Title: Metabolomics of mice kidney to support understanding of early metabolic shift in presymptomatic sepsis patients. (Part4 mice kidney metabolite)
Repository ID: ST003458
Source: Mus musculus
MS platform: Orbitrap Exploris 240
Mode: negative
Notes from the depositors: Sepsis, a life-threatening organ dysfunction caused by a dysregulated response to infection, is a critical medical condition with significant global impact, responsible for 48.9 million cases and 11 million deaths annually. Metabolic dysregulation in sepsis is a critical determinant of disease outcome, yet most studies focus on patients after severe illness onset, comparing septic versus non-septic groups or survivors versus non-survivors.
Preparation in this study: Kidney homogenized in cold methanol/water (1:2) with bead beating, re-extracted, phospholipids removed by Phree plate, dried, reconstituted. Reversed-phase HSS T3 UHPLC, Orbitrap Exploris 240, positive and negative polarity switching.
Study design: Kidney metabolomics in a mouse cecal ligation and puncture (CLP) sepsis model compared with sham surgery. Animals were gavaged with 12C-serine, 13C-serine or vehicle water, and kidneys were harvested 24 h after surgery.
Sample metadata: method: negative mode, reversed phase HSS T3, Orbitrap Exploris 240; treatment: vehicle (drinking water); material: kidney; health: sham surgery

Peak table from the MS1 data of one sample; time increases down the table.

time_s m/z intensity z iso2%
427 561.254 6.1e4 - -
427 483.238 4.3e4 - -
427 690.276 4.0e4 - -
427 356.255 1.4e5 1 -
428 843.902 1.6e5 2 -
429 541.280 3.0e5 1 29
429 568.299 2.1e5 - -
429 505.304 2.1e5 - -
429 564.286 1.5e5 - -
429 551.309 1.5e5 - -
429 213.015 5.3e4 - -
429 443.287 5.2e4 - -
429 955.517 7.9e4 2 -
430 271.929 5.8e4 - -
431 832.427 2.7e5 2 -
431 498.330 8.7e4 - -
431 875.467 7.9e4 1 -
431 216.124 6.5e4 - -
431 470.248 6.3e4 - -
431 376.224 2.0e5 1 -
431 195.103 8.3e4 - -
431 490.217 7.5e4 - -
431 151.113 7.2e4 - -
431 133.907 5.7e4 - -
432 789.344 1.5e5 - -
432 711.328 7.5e4 - -
432 398.191 7.2e4 - -
432 734.335 7.1e4 - -
432 101.981 5.2e4 - -
433 721.357 1.3e5 1 -
433 372.214 9.9e4 1 -
433 738.347 8.1e4 - -
433 486.207 5.3e4 - -
433 527.270 5.3e4 - -
433 197.963 1.1e5 - -
434 203.087 4.3e4 - -
435 211.098 2.8e5 1 -
435 183.005 1.5e5 - -
435 167.108 5.8e4 - -
435 185.082 1.4e5 - -
435 249.032 8.9e4 - -
435 597.326 7.9e4 1 -
435 935.489 7.0e4 - -
436 390.240 9.5e4 1 -
436 484.153 9.0e4 - -
436 243.124 5.8e4 - -
437 299.935 1.4e5 - -
437 247.963 5.6e4 - -
437 299.096 5.2e4 - -
437 301.931 5.0e4 - -
437 125.097 1.3e5 - -
437 332.020 1.3e5 - -
437 339.956 9.1e4 - -
437 209.080 8.9e4 - -
437 241.039 6.4e4 - -
437 287.023 6.3e4 - -
437 321.991 5.3e4 - -
438 223.028 1.6e5 - -
438 571.296 1.1e5 - -
438 493.280 8.1e4 - -
438 503.309 6.9e4 - -
438 457.303 5.5e4 - -
438 328.026 3.9e4 - -
439 155.071 4.8e4 - -
440 348.051 1.6e5 - -
440 338.023 9.9e4 - -
440 555.301 9.0e4 - -
440 503.251 8.4e4 - -
440 487.314 7.7e4 - -
440 362.031 6.5e4 - -
440 477.285 6.3e4 - -
440 271.167 5.5e4 - -
440 441.308 4.3e4 - -
441 402.261 1.3e5 1 -
441 356.255 1.1e5 - -
441 392.232 9.6e4 - -
441 470.248 6.2e4 - -
441 145.087 6.6e4 - -
441 734.410 5.2e4 - -
441 759.878 4.9e4 - -
442 214.145 2.1e5 - -
442 303.145 5.8e4 - -
443 231.124 4.1e4 - -
443 236.096 2.8e5 - -
443 357.196 1.0e5 - -
443 253.051 1.0e5 - -
443 430.165 4.3e4 - -
444 255.062 1.1e5 - -
444 371.255 6.2e4 - -
444 199.098 4.9e4 - -
444 684.413 2.5e5 1 -
444 223.028 1.7e5 - -
444 385.961 7.0e4 - -
444 241.073 6.1e4 - -
444 757.380 5.2e4 - -
445 287.198 2.5e5 1 -
445 185.082 1.2e5 - -
446 554.393 1.6e5 - -
446 569.317 5.5e4 - -
446 501.329 4.5e4 - -
446 210.077 5.2e4 - -
447 313.112 4.7e4 - -
447 243.172 4.2e4 - -
448 299.027 8.7e4 - -
448 416.276 4.2e4 - -
448 152.035 4.4e4 - -
449 386.230 1.3e5 - -
449 432.236 4.2e4 - -
450 165.979 2.7e5 - -
450 159.103 4.4e4 - -
451 168.103 6.4e4 - -
452 185.118 9.8e4 - -
452 269.085 7.4e4 - -
453 188.951 8.3e4 - -
453 294.065 6.2e4 - -
453 144.962 6.0e4 - -
454 228.161 2.5e5 - -
454 110.976 4.7e4 - -
455 250.976 2.0e5 - -
455 134.988 1.1e5 - -
455 417.213 7.9e4 1 -
456 345.156 1.3e5 - -
456 152.035 9.4e4 - -
456 287.150 6.4e4 - -
456 115.921 2.2e5 - -
457 159.103 4.3e4 - -
458 251.096 4.3e4 - -
458 221.082 6.8e4 - -
458 236.142 4.7e4 - -
460 682.401 8.2e4 - -
460 133.906 5.8e4 - -
461 215.129 3.1e5 - -
461 299.198 2.9e5 1 -
461 431.229 1.9e5 1 -
461 226.966 8.0e4 - -
461 413.192 6.4e4 - -
462 329.085 1.0e5 - -
464 387.099 2.1e5 - -
464 199.134 1.6e5 - -
464 371.104 1.0e5 - -
464 173.118 7.9e4 - -
464 433.104 7.0e4 - -
464 598.854 5.5e4 - -
464 413.975 3.1e5 1 -
464 297.047 2.2e5 1 -
464 281.027 1.5e5 - -
464 295.155 4.0e4 - -
465 211.134 3.9e4 - -
466 115.921 2.3e5 - -
466 416.207 6.6e4 - -
466 159.947 4.7e4 - -
466 266.919 4.3e4 - -
466 676.797 7.0e4 - -
466 530.866 6.6e4 - -
466 624.754 4.0e4 - -
467 129.976 9.8e4 - -
467 452.923 5.9e4 - -
468 253.145 9.8e4 - -
468 193.087 8.5e4 - -
470 396.960 3.0e5 - -
470 381.987 2.1e5 - -
470 451.969 1.4e5 1 -
470 363.924 1.2e5 - -
470 370.003 9.6e4 - -
470 321.982 9.0e4 - -
470 411.881 5.6e4 - -
470 294.954 5.9e4 - -
470 355.158 5.0e4 - -
471 328.904 9.6e4 - -
471 534.781 5.1e4 - -
471 464.880 4.4e4 - -
471 298.857 4.1e4 - -
471 471.837 4.1e4 - -
472 316.948 1.2e5 - -
472 223.902 9.4e4 - -
472 229.145 8.4e4 - -
472 197.890 8.1e4 - -
472 315.229 8.0e4 - -
472 447.134 5.3e4 - -
472 398.887 4.3e4 - -
472 386.860 3.9e4 - -
473 384.935 6.7e4 - -
474 620.764 7.9e4 - -
474 257.919 4.0e4 - -
474 223.901 9.3e4 - -
474 315.182 9.3e4 - -
474 414.851 4.2e4 - -
475 488.238 3.3e5 1 -
475 420.250 1.3e5 - -
475 462.877 1.0e5 - -
475 374.245 4.6e4 - -
476 618.763 1.1e5 1 -
476 219.952 9.5e4 - -
476 482.790 7.4e4 - -
476 747.692 3.9e4 - -
476 525.772 3.9e4 - -
478 428.070 2.1e5 - -
478 438.098 1.9e5 - -
478 474.835 1.2e5 - -
478 418.041 1.1e5 - -
